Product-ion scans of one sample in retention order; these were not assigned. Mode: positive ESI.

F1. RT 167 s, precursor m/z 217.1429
mz,intensity
111.040,55
125.095,90
129.053,81
143.106,72
159.088,65
170.076,100
174.068,59
189.092,64
191.077,56
195.088,81

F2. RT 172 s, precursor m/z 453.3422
mz,intensity
181.053,23
209.164,27
227.188,14
239.083,16
249.158,17
291.029,17
322.243,22
423.953,20
435.326,28
453.344,100

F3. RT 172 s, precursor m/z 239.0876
mz,intensity
99.046,35
120.080,81
121.081,32
121.097,31
131.085,38
180.046,30
192.101,100
193.104,52
194.112,39
239.088,91

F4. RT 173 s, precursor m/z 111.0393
mz,intensity
88.025,50
96.011,44
98.032,24
99.014,100
109.032,40

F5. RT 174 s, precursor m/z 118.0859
mz,intensity
116.970,8
118.036,4
118.062,13
118.086,100
118.142,2

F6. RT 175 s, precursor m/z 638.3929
mz,intensity
140.068,55
141.075,52
167.092,73
233.138,51
291.124,55
299.139,60
313.135,55
362.122,51
621.351,100
638.391,61

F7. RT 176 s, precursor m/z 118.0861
mz,intensity
116.969,38
118.087,100
118.276,22

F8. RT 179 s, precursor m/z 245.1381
mz,intensity
97.103,39
111.079,38
125.100,41
127.113,43
167.110,36
173.089,43
182.154,37
209.146,53
211.136,48
245.141,100

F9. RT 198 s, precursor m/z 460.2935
mz,intensity
89.056,55
97.074,61
143.106,54
177.113,96
283.081,58
302.193,65
309.228,51
443.273,100
444.254,52
452.276,55

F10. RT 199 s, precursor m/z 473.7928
mz,intensity
89.061,100
208.061,93
236.089,93
267.121,81
296.077,81
296.139,84
403.051,85
427.250,85
433.055,85
470.802,94

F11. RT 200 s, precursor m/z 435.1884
mz,intensity
107.047,18
108.054,12
121.042,11
127.149,11
139.049,60
143.087,11
276.104,13
302.204,12
433.226,20
435.194,100

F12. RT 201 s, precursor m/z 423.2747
mz,intensity
90.978,56
93.071,55
133.087,100
144.075,54
185.077,60
221.138,99
263.095,53
312.077,52
361.733,47
406.748,57

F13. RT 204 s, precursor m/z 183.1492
mz,intensity
97.967,41
113.966,35
114.964,61
128.048,47
140.045,48
153.049,45
156.138,100
159.968,47
177.980,54
183.152,75

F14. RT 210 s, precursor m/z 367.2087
mz,intensity
134.069,63
177.111,62
195.063,48
201.106,44
246.158,48
276.137,48
348.977,46
365.134,47
365.173,51
367.214,100

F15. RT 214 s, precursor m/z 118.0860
mz,intensity
82.569,20
118.085,100

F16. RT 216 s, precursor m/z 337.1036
mz,intensity
140.064,26
147.117,28
151.090,27
176.073,31
276.164,22
285.112,23
319.165,27
319.293,25
335.183,27
337.100,100

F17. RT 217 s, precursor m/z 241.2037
mz,intensity
107.083,12
123.117,19
138.984,13
140.146,22
185.117,12
195.119,12
206.124,9
207.138,14
222.867,4
241.203,100

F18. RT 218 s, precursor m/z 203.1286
mz,intensity
121.098,47
129.060,59
139.110,47
157.114,49
169.129,53
181.155,59
182.087,43
193.102,45
198.171,44
203.131,100

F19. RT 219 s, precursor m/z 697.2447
mz,intensity
186.125,39
217.089,40
252.094,39
310.121,42
313.258,56
380.182,50
481.198,42
695.249,59
695.475,40
697.253,100

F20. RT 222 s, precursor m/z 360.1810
mz,intensity
127.075,42
151.107,35
163.078,100
219.094,32
231.088,45
255.086,34
297.200,43
311.143,31
327.184,33
341.181,36

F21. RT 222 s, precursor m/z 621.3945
mz,intensity
87.043,47
133.088,56
223.117,42
224.988,60
337.136,43
342.266,43
562.265,47
612.897,42
618.266,100
619.270,61

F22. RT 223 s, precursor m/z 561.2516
mz,intensity
129.048,20
140.065,31
181.053,19
187.073,23
189.030,22
195.099,23
257.147,20
507.387,20
515.127,30
561.251,100

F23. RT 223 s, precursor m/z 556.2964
mz,intensity
140.070,52
155.070,37
177.113,38
179.130,21
217.109,100
261.134,94
351.913,23
375.133,21
433.205,57
539.364,25

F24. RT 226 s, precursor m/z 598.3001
mz,intensity
97.029,56
133.086,55
184.076,100
206.113,59
255.140,55
285.169,51
349.179,93
390.020,51
558.148,56
598.297,58

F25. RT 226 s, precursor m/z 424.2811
mz,intensity
156.071,26
161.098,28
179.042,29
209.120,27
233.129,35
267.154,28
313.093,31
350.282,25
405.149,29
424.279,100

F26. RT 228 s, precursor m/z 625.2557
mz,intensity
91.051,48
181.048,47
263.075,48
291.091,52
313.139,48
365.049,49
403.131,68
584.335,48
622.339,48
625.255,100

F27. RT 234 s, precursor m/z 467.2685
mz,intensity
121.040,31
125.093,25
139.054,52
254.984,24
305.159,29
323.187,24
447.247,30
465.206,30
465.267,28
467.272,100

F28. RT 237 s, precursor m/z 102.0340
mz,intensity
79.017,80
88.021,100
94.031,38
97.033,99

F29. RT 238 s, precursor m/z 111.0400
mz,intensity
77.999,13
79.017,36
88.023,100
97.029,38
98.014,33
98.920,5
98.957,17
99.015,21

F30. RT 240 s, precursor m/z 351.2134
mz,intensity
149.101,26
188.075,27
202.113,26
216.170,25
229.167,29
294.168,24
295.144,25
308.722,28
316.992,22
351.213,100

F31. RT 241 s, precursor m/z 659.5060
mz,intensity
175.111,41
203.189,47
259.253,42
275.150,36
293.109,40
345.296,38
431.343,99
443.166,37
656.366,40
659.507,100

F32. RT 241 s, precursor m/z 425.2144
mz,intensity
126.091,57
156.094,56
161.128,58
163.075,62
172.107,77
378.741,56
380.194,64
407.048,63
423.193,78
425.210,100

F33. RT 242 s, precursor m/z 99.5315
mz,intensity
87.887,24
87.988,26
88.024,100

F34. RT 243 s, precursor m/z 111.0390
mz,intensity
87.004,87
88.023,87
97.025,100

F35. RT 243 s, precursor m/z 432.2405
mz,intensity
116.068,90
173.112,84
223.099,80
228.106,77
237.080,81
332.114,88
337.198,80
379.248,71
396.216,100
415.202,77

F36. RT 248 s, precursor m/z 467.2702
mz,intensity
95.053,27
140.066,27
203.062,31
251.125,40
363.216,29
405.270,28
430.259,27
449.215,34
465.255,36
467.275,100

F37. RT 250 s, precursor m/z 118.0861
mz,intensity
99.003,29
113.962,20
118.088,100

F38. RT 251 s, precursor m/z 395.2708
mz,intensity
107.081,23
109.100,31
118.086,100
119.087,40
191.024,24
195.210,23
245.161,23
246.186,23
279.191,21
321.110,22

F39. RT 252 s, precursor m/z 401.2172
mz,intensity
99.080,43
129.096,42
197.073,42
203.989,42
207.067,42
207.150,52
247.138,51
291.033,40
349.214,43
401.221,100

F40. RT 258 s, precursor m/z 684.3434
mz,intensity
173.084,34
195.071,37
217.104,74
245.148,32
271.168,35
389.184,44
433.207,100
485.393,32
649.396,34
684.348,50

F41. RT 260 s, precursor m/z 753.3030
mz,intensity
177.050,53
269.165,63
293.149,53
365.136,55
468.226,53
527.280,55
587.829,65
691.318,53
750.242,59
753.302,100

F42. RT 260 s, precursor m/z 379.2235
mz,intensity
139.052,45
183.103,41
213.025,42
217.089,39
248.145,46
320.847,47
321.196,40
361.221,62
377.192,44
379.219,100

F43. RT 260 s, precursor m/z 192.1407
mz,intensity
119.049,26
120.051,19
121.108,24
133.030,36
134.011,23
135.053,27
149.932,17
169.957,22
175.151,28
192.139,100

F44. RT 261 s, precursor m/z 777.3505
mz,intensity
163.039,16
189.104,16
192.076,19
249.139,16
434.231,21
567.178,17
663.166,21
701.853,16
721.133,20
777.342,100

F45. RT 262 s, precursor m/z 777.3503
mz,intensity
132.055,22
179.074,17
191.072,18
207.061,16
352.163,17
473.203,17
545.242,19
547.296,17
699.937,17
777.351,100

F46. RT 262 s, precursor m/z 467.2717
mz,intensity
93.067,61
173.049,39
183.113,44
234.153,39
305.166,42
313.180,68
427.032,39
433.220,42
458.687,39
467.278,100

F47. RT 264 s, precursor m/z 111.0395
mz,intensity
87.002,100
97.027,82
99.011,89
100.030,70

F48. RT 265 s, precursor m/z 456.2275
mz,intensity
133.102,37
187.111,39
245.138,39
283.198,35
311.186,35
411.250,41
412.194,37
418.734,37
453.262,35
456.233,100

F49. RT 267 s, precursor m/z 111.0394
mz,intensity
87.006,38
90.524,43
97.031,29
98.512,100
99.012,37
99.535,29
100.795,18
108.519,34
108.536,39

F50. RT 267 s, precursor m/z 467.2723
mz,intensity
93.067,97
121.084,84
140.078,83
149.059,81
157.122,80
167.066,100
183.102,84
218.109,81
312.730,80
449.275,79

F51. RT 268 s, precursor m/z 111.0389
mz,intensity
74.976,32
79.017,56
87.005,100
88.023,55
98.006,25
98.993,19
99.013,59
100.016,49
100.030,67
108.957,52

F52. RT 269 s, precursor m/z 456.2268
mz,intensity
95.084,53
114.092,40
123.091,38
191.107,40
217.165,41
225.152,42
409.180,38
441.385,38
453.322,37
456.226,100

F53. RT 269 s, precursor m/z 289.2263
mz,intensity
101.060,45
111.115,46
131.086,55
147.119,100
153.100,44
173.013,45
177.060,58
230.203,49
245.140,48
271.181,45

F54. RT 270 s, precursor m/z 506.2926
mz,intensity
97.099,45
171.104,57
181.056,47
245.141,100
283.151,92
300.189,49
343.024,48
349.219,45
453.252,63
471.264,52

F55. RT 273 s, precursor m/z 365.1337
mz,intensity
123.087,40
140.069,31
161.131,38
183.121,37
268.292,32
274.175,32
278.110,31
321.061,32
351.231,36
365.138,100

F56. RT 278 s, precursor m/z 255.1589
mz,intensity
139.077,30
141.169,30
147.194,39
152.152,29
167.146,32
176.146,32
186.918,31
194.919,26
195.136,100
255.155,86

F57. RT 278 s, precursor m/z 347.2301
mz,intensity
107.089,64
151.102,53
152.023,49
173.125,53
178.083,56
187.100,57
287.198,100
310.204,47
312.224,49
313.232,50

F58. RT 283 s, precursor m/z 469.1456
mz,intensity
105.909,25
218.121,24
227.932,26
245.226,23
297.128,23
338.089,25
365.231,27
450.224,25
467.257,25
469.146,100

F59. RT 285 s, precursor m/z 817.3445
mz,intensity
207.067,20
240.234,43
245.133,21
365.278,100
366.162,21
366.281,34
462.061,22
514.260,21
672.320,21
817.342,83

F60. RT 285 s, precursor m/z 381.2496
mz,intensity
117.105,34
152.045,39
165.091,32
178.120,35
255.136,34
308.268,37
335.310,47
340.257,37
352.133,38
381.250,100

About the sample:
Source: Homo sapiens
Mass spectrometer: maXis
This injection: method: C18 positive ESI, maXis Q-TOF; material: skin swab, Arm; treatment: personal products resumed; clinical group: healthy; time: week 9
Study: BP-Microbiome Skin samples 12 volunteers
